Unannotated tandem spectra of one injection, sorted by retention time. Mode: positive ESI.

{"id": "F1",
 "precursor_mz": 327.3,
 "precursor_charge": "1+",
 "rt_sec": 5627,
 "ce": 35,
 "peaks": [[128.9, 5], [154.9, 3], [213.2, 4], [214.2, 4], [228.1, 4], [249.6, 3], [250.2, 6], [282.2, 7], [292.2, 6], [310.2, 100]]}

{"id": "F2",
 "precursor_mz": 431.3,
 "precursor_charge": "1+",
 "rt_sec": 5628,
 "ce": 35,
 "peaks": [[138.9, 20], [156.9, 22], [175.0, 11], [239.1, 23], [263.2, 12], [277.2, 32], [334.7, 20], [335.3, 38], [395.3, 23], [413.2, 100]]}

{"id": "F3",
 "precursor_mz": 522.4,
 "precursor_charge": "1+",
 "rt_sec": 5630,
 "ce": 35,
 "peaks": [[184.0, 36], [504.4, 100]]}

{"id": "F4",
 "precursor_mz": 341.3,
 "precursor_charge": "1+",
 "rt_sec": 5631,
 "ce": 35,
 "peaks": [[121.0, 6], [143.0, 6], [159.0, 6], [169.0, 5], [173.0, 8], [247.2, 5], [267.2, 4], [299.2, 6], [305.3, 5], [323.2, 100]]}

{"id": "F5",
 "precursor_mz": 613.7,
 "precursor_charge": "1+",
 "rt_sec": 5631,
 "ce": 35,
 "peaks": [[227.3, 24], [533.4, 14], [539.4, 14], [547.2, 15], [568.4, 26], [572.3, 23], [573.2, 28], [578.5, 24], [596.1, 40], [597.2, 100]]}

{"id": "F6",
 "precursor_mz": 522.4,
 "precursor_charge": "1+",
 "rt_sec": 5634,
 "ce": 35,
 "peaks": [[184.0, 32], [504.4, 100]]}

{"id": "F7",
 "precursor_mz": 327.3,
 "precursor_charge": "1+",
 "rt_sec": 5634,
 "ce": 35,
 "peaks": [[110.9, 3], [128.9, 3], [214.0, 6], [226.8, 3], [228.1, 4], [249.2, 3], [250.2, 6], [282.2, 8], [292.2, 5], [310.2, 100]]}

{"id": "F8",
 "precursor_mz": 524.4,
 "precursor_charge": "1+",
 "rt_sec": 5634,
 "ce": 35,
 "peaks": [[184.0, 24], [185.1, 9], [186.1, 6], [467.5, 2], [478.0, 3], [504.3, 8], [506.3, 100], [507.2, 3]]}

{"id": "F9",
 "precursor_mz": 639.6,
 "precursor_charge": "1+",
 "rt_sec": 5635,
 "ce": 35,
 "peaks": [[221.2, 13], [351.3, 8], [371.2, 22], [387.2, 15], [388.7, 11], [389.3, 63], [406.8, 41], [565.4, 8], [611.6, 31], [621.5, 100]]}

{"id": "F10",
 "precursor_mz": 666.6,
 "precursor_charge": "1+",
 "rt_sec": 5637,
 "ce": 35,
 "peaks": [[239.3, 49], [421.5, 54], [578.6, 59], [591.9, 50], [602.8, 55], [609.2, 67], [610.3, 52], [613.1, 82], [631.2, 51], [648.2, 100]]}

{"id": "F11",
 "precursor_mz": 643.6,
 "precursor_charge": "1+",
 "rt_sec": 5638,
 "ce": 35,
 "peaks": [[335.2, 30], [365.3, 20], [423.4, 19], [486.4, 17], [553.2, 29], [567.0, 24], [569.4, 22], [583.4, 21], [607.0, 32], [625.3, 100]]}

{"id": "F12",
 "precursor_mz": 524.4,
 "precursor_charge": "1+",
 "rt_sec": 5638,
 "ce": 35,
 "peaks": [[184.0, 25], [184.9, 9], [186.0, 4], [478.4, 2], [479.1, 2], [505.4, 4], [506.4, 100]]}

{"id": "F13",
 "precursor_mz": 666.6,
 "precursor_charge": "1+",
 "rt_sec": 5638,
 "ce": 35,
 "peaks": [[239.1, 17], [277.3, 12], [403.1, 15], [487.2, 12], [551.3, 12], [614.6, 10], [621.4, 14], [622.5, 9], [635.3, 16], [649.5, 100]]}

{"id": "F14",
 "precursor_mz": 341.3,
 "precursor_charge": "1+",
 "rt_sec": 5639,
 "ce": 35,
 "peaks": [[120.9, 4], [135.0, 5], [143.0, 4], [159.0, 6], [172.9, 10], [247.2, 7], [281.2, 6], [299.3, 4], [305.3, 5], [323.2, 100]]}

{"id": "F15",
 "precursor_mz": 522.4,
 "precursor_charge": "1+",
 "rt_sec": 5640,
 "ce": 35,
 "peaks": [[184.0, 30], [185.1, 7], [504.3, 8], [505.4, 100]]}

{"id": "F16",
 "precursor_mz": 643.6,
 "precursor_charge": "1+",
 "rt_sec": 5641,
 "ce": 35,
 "peaks": [[211.2, 26], [323.2, 26], [429.5, 25], [457.6, 25], [558.5, 22], [563.4, 22], [572.7, 25], [583.3, 23], [625.4, 100], [643.8, 21]]}

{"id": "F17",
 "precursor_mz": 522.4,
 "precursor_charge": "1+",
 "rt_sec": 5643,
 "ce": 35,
 "peaks": [[184.1, 34], [185.0, 9], [504.6, 20], [505.4, 100]]}

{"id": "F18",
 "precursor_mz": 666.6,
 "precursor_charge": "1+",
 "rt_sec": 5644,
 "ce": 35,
 "peaks": [[309.3, 22], [439.6, 27], [465.5, 29], [576.5, 23], [592.3, 27], [610.5, 43], [620.5, 33], [631.2, 28], [648.3, 100], [649.2, 36]]}

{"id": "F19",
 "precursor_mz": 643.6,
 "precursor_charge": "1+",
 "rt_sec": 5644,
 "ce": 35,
 "peaks": [[207.0, 27], [355.2, 26], [367.2, 26], [397.3, 33], [409.3, 24], [539.3, 36], [580.3, 88], [583.0, 39], [585.5, 29], [625.3, 100]]}

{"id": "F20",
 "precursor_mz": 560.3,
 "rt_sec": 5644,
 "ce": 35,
 "peaks": [[393.4, 8], [455.2, 9], [466.8, 12], [468.1, 17], [501.2, 100], [513.9, 23], [525.0, 10], [541.3, 25], [542.4, 21], [543.2, 11]]}

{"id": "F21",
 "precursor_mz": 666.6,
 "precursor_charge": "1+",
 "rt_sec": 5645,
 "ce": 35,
 "peaks": [[265.2, 11], [313.0, 12], [347.3, 14], [399.5, 12], [439.6, 31], [443.1, 27], [469.3, 12], [571.6, 11], [621.2, 15], [649.3, 100]]}

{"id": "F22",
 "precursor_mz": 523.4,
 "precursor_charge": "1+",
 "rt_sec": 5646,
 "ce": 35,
 "peaks": [[183.9, 29], [185.1, 8], [504.6, 11], [505.4, 100]]}

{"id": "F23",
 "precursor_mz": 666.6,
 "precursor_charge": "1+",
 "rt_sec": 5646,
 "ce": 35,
 "peaks": [[397.4, 16], [435.3, 24], [445.0, 19], [482.2, 17], [593.4, 29], [610.7, 17], [617.7, 16], [631.5, 19], [636.3, 18], [649.3, 100]]}

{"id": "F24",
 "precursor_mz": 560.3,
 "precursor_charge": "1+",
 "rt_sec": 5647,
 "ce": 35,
 "peaks": [[393.1, 5], [403.5, 7], [468.1, 19], [496.2, 5], [501.2, 100], [510.8, 10], [514.0, 21], [518.4, 5], [541.4, 18], [543.3, 13]]}

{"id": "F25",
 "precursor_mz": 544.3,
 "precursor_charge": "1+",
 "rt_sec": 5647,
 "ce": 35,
 "peaks": [[209.2, 2], [437.4, 2], [481.1, 4], [485.3, 100], [495.2, 3], [498.5, 3], [509.2, 3], [526.0, 10], [526.9, 5], [527.5, 3]]}

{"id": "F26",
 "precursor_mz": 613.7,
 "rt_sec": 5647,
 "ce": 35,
 "peaks": [[330.9, 37], [509.5, 25], [553.3, 30], [555.5, 31], [557.2, 37], [572.2, 42], [577.5, 27], [581.3, 33], [595.3, 100], [596.4, 37]]}

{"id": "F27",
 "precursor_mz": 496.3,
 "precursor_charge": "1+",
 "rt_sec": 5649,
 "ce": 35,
 "peaks": [[184.0, 35], [384.5, 2], [440.1, 5], [478.3, 100]]}

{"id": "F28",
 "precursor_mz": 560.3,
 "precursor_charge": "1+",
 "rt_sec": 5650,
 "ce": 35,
 "peaks": [[237.1, 5], [468.2, 6], [496.9, 6], [501.2, 100], [511.0, 6], [513.5, 9], [514.6, 11], [523.2, 5], [541.3, 9], [542.2, 11]]}

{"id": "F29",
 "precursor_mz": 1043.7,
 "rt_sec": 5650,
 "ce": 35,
 "peaks": [[504.5, 43], [522.3, 100], [536.4, 10], [607.1, 2], [619.6, 3], [625.2, 8]]}

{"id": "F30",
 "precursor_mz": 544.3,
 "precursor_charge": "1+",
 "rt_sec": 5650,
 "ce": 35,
 "peaks": [[456.4, 2], [485.3, 100], [498.1, 2], [509.2, 2], [525.3, 4], [526.3, 12], [527.3, 2]]}

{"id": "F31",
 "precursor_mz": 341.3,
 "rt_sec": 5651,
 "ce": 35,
 "peaks": [[121.0, 7], [135.1, 5], [142.9, 4], [173.0, 9], [182.8, 5], [247.3, 6], [295.3, 4], [299.2, 5], [305.2, 7], [323.2, 100]]}

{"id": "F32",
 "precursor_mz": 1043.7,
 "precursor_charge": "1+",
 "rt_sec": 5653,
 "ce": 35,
 "peaks": [[504.5, 30], [522.4, 100], [536.4, 9], [625.3, 8]]}

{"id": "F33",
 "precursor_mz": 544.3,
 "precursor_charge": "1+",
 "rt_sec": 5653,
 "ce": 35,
 "peaks": [[425.2, 2], [476.3, 3], [485.4, 100], [526.1, 8]]}

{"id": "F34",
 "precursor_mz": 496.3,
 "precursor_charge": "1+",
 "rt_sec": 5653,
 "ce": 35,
 "peaks": [[184.0, 35], [440.3, 11], [478.4, 100], [479.3, 4]]}

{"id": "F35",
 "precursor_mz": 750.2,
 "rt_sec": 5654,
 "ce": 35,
 "peaks": [[411.5, 56], [617.6, 52], [619.1, 81], [652.2, 50], [703.5, 76], [713.8, 63], [718.6, 56], [731.0, 100], [731.7, 80], [732.5, 82]]}

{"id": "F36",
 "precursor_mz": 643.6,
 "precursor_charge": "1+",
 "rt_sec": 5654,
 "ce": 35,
 "peaks": [[214.9, 20], [291.0, 27], [490.3, 29], [519.1, 31], [543.1, 22], [546.0, 19], [581.5, 48], [608.5, 33], [626.5, 100], [627.3, 36]]}

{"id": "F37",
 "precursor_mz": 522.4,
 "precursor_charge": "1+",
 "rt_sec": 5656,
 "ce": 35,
 "peaks": [[184.0, 34], [504.4, 100]]}

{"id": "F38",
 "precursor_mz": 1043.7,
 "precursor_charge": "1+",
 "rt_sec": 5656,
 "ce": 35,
 "peaks": [[339.4, 2], [504.5, 49], [522.4, 100], [536.6, 9], [611.9, 3], [625.2, 14], [769.6, 2], [940.7, 3], [984.7, 3], [1011.4, 2]]}

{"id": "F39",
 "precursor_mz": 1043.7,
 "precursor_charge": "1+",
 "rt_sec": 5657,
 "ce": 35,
 "peaks": [[504.4, 33], [505.4, 21], [522.3, 100], [523.4, 62], [536.4, 15], [537.7, 5], [625.4, 3], [626.1, 5], [985.8, 2]]}

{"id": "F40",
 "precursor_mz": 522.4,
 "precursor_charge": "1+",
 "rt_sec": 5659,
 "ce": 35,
 "peaks": [[184.0, 37], [504.4, 100]]}

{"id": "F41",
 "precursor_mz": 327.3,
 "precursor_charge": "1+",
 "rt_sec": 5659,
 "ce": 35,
 "peaks": [[144.0, 3], [213.1, 3], [214.1, 6], [227.2, 2], [228.1, 5], [249.3, 3], [250.2, 6], [282.3, 7], [292.3, 6], [310.2, 100]]}

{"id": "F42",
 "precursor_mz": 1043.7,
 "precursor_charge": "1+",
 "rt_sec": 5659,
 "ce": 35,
 "peaks": [[504.3, 39], [505.4, 19], [522.3, 100], [523.5, 68], [536.3, 8], [537.4, 2], [591.2, 2], [625.1, 6], [626.4, 6], [1026.3, 11]]}

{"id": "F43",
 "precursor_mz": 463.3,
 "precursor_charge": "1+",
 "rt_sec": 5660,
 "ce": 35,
 "peaks": [[193.0, 24], [210.8, 32], [249.2, 23], [291.4, 24], [335.4, 56], [379.2, 34], [403.4, 39], [405.4, 95], [418.7, 45], [445.3, 100]]}

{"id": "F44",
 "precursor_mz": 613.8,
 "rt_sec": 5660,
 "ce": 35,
 "peaks": [[237.1, 33], [312.2, 22], [477.3, 58], [517.0, 22], [557.3, 49], [572.1, 70], [577.4, 26], [595.2, 69], [596.3, 100], [597.7, 24]]}

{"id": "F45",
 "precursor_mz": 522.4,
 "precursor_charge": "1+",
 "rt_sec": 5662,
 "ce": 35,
 "peaks": [[184.0, 32], [504.4, 100]]}

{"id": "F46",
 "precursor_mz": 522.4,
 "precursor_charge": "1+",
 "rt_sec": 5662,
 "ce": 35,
 "peaks": [[184.0, 19], [185.0, 9], [186.1, 6], [504.5, 4], [505.7, 12], [506.4, 100]]}

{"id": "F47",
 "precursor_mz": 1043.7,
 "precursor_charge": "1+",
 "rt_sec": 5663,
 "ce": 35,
 "peaks": [[504.4, 26], [505.6, 21], [522.3, 100], [523.4, 49], [536.3, 12], [625.4, 10], [626.3, 5], [1026.4, 3]]}

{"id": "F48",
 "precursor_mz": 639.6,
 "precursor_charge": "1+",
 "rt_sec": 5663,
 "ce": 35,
 "peaks": [[327.3, 8], [371.3, 13], [387.1, 25], [389.2, 100], [406.9, 38], [576.1, 9], [611.6, 12], [621.3, 79], [622.1, 14], [623.0, 8]]}

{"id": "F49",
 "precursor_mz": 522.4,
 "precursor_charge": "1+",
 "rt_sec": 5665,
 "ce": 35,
 "peaks": [[184.0, 25], [184.9, 11], [186.0, 7], [504.6, 6], [505.4, 32], [506.4, 100]]}

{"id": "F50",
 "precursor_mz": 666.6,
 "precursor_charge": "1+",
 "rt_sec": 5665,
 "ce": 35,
 "peaks": [[336.3, 29], [366.0, 21], [431.3, 21], [588.5, 17], [591.4, 19], [608.3, 19], [609.3, 42], [610.3, 62], [648.3, 100], [649.3, 46]]}

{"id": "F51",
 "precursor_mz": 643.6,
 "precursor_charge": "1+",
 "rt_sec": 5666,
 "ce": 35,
 "peaks": [[257.2, 15], [335.4, 21], [444.5, 20], [451.6, 22], [462.5, 14], [496.0, 21], [513.5, 14], [580.2, 32], [620.8, 15], [625.5, 100]]}

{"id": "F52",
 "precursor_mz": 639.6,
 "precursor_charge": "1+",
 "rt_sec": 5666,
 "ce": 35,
 "peaks": [[369.4, 20], [371.3, 27], [387.3, 35], [389.4, 91], [406.7, 47], [576.3, 21], [581.7, 10], [611.5, 60], [621.4, 100], [622.4, 15]]}

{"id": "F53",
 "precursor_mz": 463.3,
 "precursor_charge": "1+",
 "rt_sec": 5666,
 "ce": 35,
 "peaks": [[209.0, 17], [325.2, 13], [375.1, 15], [403.5, 21], [405.4, 64], [431.2, 12], [445.4, 100], [446.6, 18], [453.9, 12], [463.1, 33]]}

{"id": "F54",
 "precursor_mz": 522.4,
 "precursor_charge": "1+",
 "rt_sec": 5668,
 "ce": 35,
 "peaks": [[184.0, 33], [185.0, 8], [504.6, 15], [505.4, 100]]}

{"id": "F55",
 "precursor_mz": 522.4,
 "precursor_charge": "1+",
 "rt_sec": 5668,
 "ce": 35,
 "peaks": [[183.9, 18], [185.0, 7], [186.0, 4], [504.4, 4], [506.3, 100]]}

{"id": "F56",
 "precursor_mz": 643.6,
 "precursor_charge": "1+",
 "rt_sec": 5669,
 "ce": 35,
 "peaks": [[291.0, 18], [292.1, 18], [331.3, 17], [386.3, 26], [443.2, 19], [541.3, 31], [580.0, 47], [585.8, 19], [625.4, 100], [626.3, 24]]}

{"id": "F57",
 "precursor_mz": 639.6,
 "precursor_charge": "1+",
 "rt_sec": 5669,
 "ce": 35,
 "peaks": [[249.4, 10], [319.5, 12], [369.3, 25], [387.2, 26], [389.2, 100], [406.7, 38], [407.3, 14], [576.3, 26], [611.6, 31], [621.5, 87]]}

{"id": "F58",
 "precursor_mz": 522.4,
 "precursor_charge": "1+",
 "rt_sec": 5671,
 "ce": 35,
 "peaks": [[184.0, 42], [185.0, 7], [504.6, 45], [505.4, 100]]}

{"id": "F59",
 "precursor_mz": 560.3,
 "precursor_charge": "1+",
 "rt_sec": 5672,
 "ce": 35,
 "peaks": [[249.1, 3], [282.6, 5], [347.0, 3], [468.2, 5], [501.2, 100], [513.6, 4], [528.7, 2], [541.4, 5], [542.4, 7], [560.5, 3]]}

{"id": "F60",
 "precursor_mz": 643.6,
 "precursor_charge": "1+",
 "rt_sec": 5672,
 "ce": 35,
 "peaks": [[222.9, 18], [307.5, 15], [335.5, 38], [406.9, 26], [539.7, 20], [583.3, 16], [604.9, 16], [620.6, 24], [625.5, 100], [626.2, 25]]}

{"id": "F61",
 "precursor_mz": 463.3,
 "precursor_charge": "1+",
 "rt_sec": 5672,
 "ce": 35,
 "peaks": [[195.0, 14], [293.1, 14], [361.2, 25], [389.5, 11], [403.2, 40], [405.4, 20], [419.4, 14], [445.1, 100], [445.8, 13], [463.1, 43]]}

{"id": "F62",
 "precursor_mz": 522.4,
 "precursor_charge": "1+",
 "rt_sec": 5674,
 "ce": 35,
 "peaks": [[184.0, 43], [185.0, 7], [504.4, 60], [505.4, 100]]}

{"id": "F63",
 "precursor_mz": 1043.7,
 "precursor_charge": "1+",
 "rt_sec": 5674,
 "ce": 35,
 "peaks": [[445.1, 3], [504.5, 41], [522.3, 100], [536.4, 6], [625.2, 12], [984.8, 3]]}

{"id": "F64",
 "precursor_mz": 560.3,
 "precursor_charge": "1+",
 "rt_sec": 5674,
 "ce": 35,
 "peaks": [[468.1, 4], [477.8, 4], [501.2, 100], [510.3, 3], [523.2, 5], [524.6, 3], [541.3, 6], [542.3, 5], [543.2, 7], [560.5, 4]]}

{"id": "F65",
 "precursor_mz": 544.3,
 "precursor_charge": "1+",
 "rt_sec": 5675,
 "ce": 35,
 "peaks": [[485.4, 100], [509.0, 4], [525.2, 2], [526.5, 6], [527.6, 2]]}

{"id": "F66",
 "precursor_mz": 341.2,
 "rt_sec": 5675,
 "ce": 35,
 "peaks": [[120.9, 6], [135.1, 6], [142.9, 5], [159.0, 4], [169.1, 4], [173.0, 10], [247.2, 7], [299.3, 4], [305.3, 8], [323.2, 100]]}

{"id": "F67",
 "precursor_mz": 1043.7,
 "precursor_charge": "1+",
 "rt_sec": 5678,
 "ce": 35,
 "peaks": [[504.5, 47], [522.3, 100], [536.4, 5], [625.2, 9], [984.4, 2]]}

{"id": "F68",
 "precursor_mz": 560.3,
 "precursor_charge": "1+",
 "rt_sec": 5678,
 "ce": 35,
 "peaks": [[237.1, 4], [269.0, 3], [491.8, 3], [497.4, 3], [501.1, 100], [511.1, 3], [514.3, 5], [529.3, 3], [541.4, 16], [542.4, 7]]}

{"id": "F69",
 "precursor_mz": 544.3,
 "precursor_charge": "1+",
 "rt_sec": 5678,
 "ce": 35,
 "peaks": [[477.4, 2], [485.3, 100], [526.0, 3], [526.9, 2]]}

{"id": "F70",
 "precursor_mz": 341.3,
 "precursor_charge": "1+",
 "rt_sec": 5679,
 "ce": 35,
 "peaks": [[108.8, 4], [121.0, 3], [135.0, 4], [142.8, 6], [159.0, 6], [168.9, 4], [173.0, 11], [247.3, 6], [305.1, 6], [323.2, 100]]}

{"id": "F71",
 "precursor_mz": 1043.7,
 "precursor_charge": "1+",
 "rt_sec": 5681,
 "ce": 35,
 "peaks": [[504.4, 35], [522.3, 100], [536.4, 7], [625.3, 12], [1025.2, 3]]}

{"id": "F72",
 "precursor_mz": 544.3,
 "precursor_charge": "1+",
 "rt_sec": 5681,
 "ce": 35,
 "peaks": [[485.3, 100], [509.0, 2], [526.3, 8], [527.1, 2]]}

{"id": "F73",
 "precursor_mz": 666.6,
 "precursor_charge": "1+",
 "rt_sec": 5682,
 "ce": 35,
 "peaks": [[357.2, 41], [395.5, 25], [435.3, 25], [498.6, 22], [540.8, 28], [595.4, 32], [614.0, 22], [631.5, 28], [649.0, 100], [650.0, 82]]}

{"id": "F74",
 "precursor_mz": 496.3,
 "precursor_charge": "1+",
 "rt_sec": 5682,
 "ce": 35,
 "peaks": [[184.0, 56], [296.2, 3], [381.2, 4], [439.5, 5], [440.2, 17], [454.6, 5], [465.1, 3], [478.4, 100], [479.5, 4]]}

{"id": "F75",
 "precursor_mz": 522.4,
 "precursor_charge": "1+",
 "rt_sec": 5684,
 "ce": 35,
 "peaks": [[184.0, 34], [504.4, 100]]}

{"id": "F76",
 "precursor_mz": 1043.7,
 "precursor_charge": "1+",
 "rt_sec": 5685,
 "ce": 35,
 "peaks": [[504.4, 22], [505.3, 13], [505.9, 2], [522.4, 100], [523.5, 30], [536.6, 3], [625.3, 9], [626.4, 3], [1026.2, 5]]}

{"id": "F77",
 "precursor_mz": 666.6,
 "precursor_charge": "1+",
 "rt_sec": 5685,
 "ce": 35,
 "peaks": [[389.8, 20], [417.3, 20], [439.6, 23], [445.0, 26], [477.3, 20], [487.1, 18], [593.0, 22], [631.7, 35], [649.4, 100], [658.2, 21]]}

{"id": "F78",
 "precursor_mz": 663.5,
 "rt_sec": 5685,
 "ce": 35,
 "peaks": [[495.4, 5], [551.3, 42], [607.4, 100], [645.2, 5]]}

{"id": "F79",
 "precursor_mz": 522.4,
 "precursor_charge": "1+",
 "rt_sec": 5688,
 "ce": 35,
 "peaks": [[184.0, 35], [504.4, 100]]}

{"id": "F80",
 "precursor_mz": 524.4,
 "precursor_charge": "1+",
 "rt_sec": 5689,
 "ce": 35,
 "peaks": [[184.0, 19], [185.0, 8], [186.1, 6], [504.4, 4], [506.3, 100]]}

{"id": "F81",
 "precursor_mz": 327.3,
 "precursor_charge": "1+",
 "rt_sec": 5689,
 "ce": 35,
 "peaks": [[96.9, 3], [110.9, 3], [128.9, 3], [214.2, 5], [228.1, 6], [250.1, 6], [268.2, 4], [282.2, 10], [292.2, 4], [310.2, 100]]}

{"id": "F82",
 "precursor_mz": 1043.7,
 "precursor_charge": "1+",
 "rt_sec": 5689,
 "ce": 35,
 "peaks": [[378.3, 3], [504.3, 40], [505.5, 28], [522.4, 100], [523.5, 53], [536.4, 7], [537.5, 4], [625.3, 14], [626.4, 9], [1006.4, 3]]}

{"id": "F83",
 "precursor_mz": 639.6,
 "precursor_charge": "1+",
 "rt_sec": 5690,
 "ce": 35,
 "peaks": [[369.3, 9], [371.2, 17], [387.2, 19], [388.3, 9], [389.2, 88], [406.9, 26], [579.1, 11], [607.4, 8], [611.4, 10], [621.4, 100]]}

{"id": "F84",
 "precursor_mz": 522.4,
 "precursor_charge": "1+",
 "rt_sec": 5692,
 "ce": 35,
 "peaks": [[183.9, 34], [504.4, 100]]}

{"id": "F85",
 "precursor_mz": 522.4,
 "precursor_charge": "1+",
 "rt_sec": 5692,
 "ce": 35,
 "peaks": [[184.0, 22], [185.0, 12], [186.1, 5], [504.6, 5], [505.5, 12], [506.4, 100]]}

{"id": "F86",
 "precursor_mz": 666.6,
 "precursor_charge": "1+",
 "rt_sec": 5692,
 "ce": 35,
 "peaks": [[226.9, 35], [311.4, 39], [460.3, 46], [532.3, 35], [553.1, 35], [617.4, 38], [622.4, 35], [631.1, 45], [648.3, 40], [649.6, 100]]}

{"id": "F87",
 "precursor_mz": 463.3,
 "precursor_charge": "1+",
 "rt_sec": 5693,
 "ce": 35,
 "peaks": [[191.9, 13], [209.0, 15], [252.9, 12], [347.6, 16], [375.4, 11], [389.0, 16], [401.4, 14], [419.4, 26], [445.2, 100], [454.3, 15]]}

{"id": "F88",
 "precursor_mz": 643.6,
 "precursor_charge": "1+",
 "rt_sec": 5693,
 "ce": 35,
 "peaks": [[275.5, 31], [287.0, 30], [335.4, 100], [347.3, 25], [515.3, 31], [541.2, 34], [580.2, 53], [586.6, 33], [625.5, 97], [626.3, 46]]}

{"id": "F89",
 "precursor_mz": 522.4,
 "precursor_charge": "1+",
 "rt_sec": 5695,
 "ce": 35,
 "peaks": [[184.0, 27], [185.1, 7], [504.4, 12], [505.5, 100]]}

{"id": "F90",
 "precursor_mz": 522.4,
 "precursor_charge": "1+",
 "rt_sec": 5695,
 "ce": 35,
 "peaks": [[184.0, 28], [185.1, 10], [186.1, 10], [504.5, 7], [505.6, 19], [506.5, 100]]}

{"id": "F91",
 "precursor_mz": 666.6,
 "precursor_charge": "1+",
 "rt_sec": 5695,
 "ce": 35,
 "peaks": [[311.3, 28], [366.2, 13], [544.1, 13], [553.0, 16], [593.7, 14], [609.4, 14], [610.4, 50], [634.3, 17], [648.2, 100], [649.2, 52]]}

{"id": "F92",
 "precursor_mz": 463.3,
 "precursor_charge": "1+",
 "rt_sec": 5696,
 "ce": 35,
 "peaks": [[147.0, 16], [209.0, 20], [263.2, 29], [334.5, 56], [337.3, 21], [405.5, 31], [417.3, 25], [419.3, 25], [445.2, 100], [446.4, 17]]}

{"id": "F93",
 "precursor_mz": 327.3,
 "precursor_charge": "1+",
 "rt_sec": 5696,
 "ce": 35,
 "peaks": [[111.0, 3], [143.0, 3], [144.1, 3], [213.1, 3], [214.1, 5], [228.1, 6], [250.2, 5], [282.2, 8], [292.2, 5], [310.2, 100]]}

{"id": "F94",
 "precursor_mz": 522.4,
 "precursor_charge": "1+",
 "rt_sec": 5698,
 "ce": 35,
 "peaks": [[184.0, 29], [185.0, 8], [504.4, 15], [505.4, 100]]}

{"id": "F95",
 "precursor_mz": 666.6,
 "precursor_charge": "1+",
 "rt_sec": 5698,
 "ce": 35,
 "peaks": [[435.4, 25], [450.4, 29], [544.4, 27], [554.3, 57], [564.0, 28], [609.6, 29], [610.4, 52], [630.3, 32], [648.4, 100], [649.5, 38]]}

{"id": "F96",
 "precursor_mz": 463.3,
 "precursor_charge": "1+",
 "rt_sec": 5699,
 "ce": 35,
 "peaks": [[195.1, 17], [223.1, 18], [276.2, 20], [288.3, 19], [337.2, 23], [350.3, 17], [401.2, 26], [419.1, 27], [445.2, 100], [446.0, 20]]}

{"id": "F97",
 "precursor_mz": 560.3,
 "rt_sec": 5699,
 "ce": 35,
 "peaks": [[275.3, 3], [388.8, 3], [434.4, 2], [468.1, 3], [471.5, 3], [501.2, 100], [514.1, 8], [519.0, 4], [530.7, 2], [541.9, 5]]}

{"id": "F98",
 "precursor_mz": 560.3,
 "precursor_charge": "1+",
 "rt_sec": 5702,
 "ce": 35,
 "peaks": [[281.3, 4], [283.4, 4], [329.1, 5], [468.2, 8], [501.2, 100], [513.8, 6], [524.3, 4], [541.2, 14], [542.3, 12], [560.5, 4]]}

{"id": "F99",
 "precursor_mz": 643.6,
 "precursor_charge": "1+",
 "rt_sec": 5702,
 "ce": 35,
 "peaks": [[341.6, 23], [349.3, 27], [424.6, 22], [435.2, 18], [583.2, 26], [597.2, 20], [599.2, 22], [607.9, 23], [625.4, 100], [626.3, 40]]}

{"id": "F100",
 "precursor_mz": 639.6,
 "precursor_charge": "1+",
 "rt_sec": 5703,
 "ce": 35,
 "peaks": [[249.2, 13], [319.2, 13], [369.3, 15], [371.3, 22], [387.2, 34], [389.3, 85], [406.8, 62], [611.5, 47], [621.3, 100], [623.2, 20]]}

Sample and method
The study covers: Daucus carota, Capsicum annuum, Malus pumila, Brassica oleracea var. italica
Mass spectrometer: LTQ-FT (Thermo Fisher Scientific)
Sample: organism: Daucus carota; isolate: KDRI2022_SE62_KP003; tissue: root
Dataset: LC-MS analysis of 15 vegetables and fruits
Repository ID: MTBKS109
